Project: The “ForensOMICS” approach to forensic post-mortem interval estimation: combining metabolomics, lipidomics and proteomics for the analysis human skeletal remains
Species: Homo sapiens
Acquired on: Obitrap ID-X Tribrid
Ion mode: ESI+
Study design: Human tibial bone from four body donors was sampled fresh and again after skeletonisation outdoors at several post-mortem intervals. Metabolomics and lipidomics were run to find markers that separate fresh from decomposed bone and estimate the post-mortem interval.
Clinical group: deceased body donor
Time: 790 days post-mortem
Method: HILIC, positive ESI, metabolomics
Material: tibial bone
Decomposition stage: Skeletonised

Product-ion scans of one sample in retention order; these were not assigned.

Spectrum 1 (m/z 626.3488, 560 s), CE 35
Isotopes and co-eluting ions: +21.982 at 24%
79.0396   5435 / 155.0807   7349 / 183.1479   10000
290.0426   5767 / 297.1543   6646 / 357.1756   7334
453.2452   9067 / 457.2475   6484 / 471.2567   6260
552.3129   6743

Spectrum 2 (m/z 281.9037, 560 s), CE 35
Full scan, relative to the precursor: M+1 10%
90.9763   10000 / 130.3353   3501 / 147.3448   3855
147.3543   5723 / 147.3639   5166 / 147.3725   4460
147.3826   4763 / 173.4580   3926 / 173.4648   3489
225.5442   3203

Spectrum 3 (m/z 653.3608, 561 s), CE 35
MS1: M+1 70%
127.0861   2539 / 133.0851   1276 / 155.0809   3484
169.1331   2167 / 186.0272   1064 / 214.2690   1292
442.4730   1146 / 519.0796   1144 / 578.3268   1478
653.3621   10000

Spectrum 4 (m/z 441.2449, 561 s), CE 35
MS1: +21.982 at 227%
67.0274   4400 / 70.0647   10000 / 129.1018   4959
130.9146   3980 / 139.1106   4676 / 155.0807   4584
271.8230   5225 / 441.2438   7428

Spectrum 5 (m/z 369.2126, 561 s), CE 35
62.8545   4338 / 77.9495   3892 / 95.5500   3965
173.4586   10000 / 173.4659   3809 / 178.2540   3855
190.3617   3811 / 221.8918   4253 / 269.0576   4294
305.4533   3992

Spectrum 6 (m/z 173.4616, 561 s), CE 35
59.9136   7588 / 80.9486   10000 / 109.9743   7773
140.1834   7920

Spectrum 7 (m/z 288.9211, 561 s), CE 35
57.0696   2258 / 90.9762   10000 / 171.1375   1779
220.9337   2500

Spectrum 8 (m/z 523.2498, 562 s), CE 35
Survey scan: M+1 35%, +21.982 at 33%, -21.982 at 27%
70.0647   10000 / 117.8926   2747 / 126.0543   3306
197.0912   4377 / 210.9712   2725 / 248.2336   2656
254.1608   5742 / 294.1545   3289 / 333.8651   2876
373.7655   2781

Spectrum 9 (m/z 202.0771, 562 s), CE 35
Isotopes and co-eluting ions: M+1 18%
55.9995   272 / 57.9642   283 / 62.9960   264
118.0790   267 / 119.0047   270 / 202.0769   10000

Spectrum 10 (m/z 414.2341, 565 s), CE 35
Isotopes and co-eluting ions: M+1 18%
70.0647   10000 / 99.9444   3713 / 121.0642   4546
127.0859   5957 / 155.0807   7285 / 187.1072   6909
205.2466   3467 / 244.1277   9932 / 271.1530   5654
414.2336   7012

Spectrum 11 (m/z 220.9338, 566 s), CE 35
70.1141   4460 / 90.9762   9473 / 147.3222   5645
147.3406   6606 / 147.3492   9087 / 147.3592   10000
147.3683   8047 / 147.3772   4834 / 173.4571   5522
173.4642   7817

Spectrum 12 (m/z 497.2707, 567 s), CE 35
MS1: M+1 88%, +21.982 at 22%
70.0646   5542 / 85.8642   2323 / 127.0857   3667
154.0633   2920 / 248.7951   2466 / 273.8564   2258
381.1051   2810 / 455.7003   2430 / 497.2737   10000
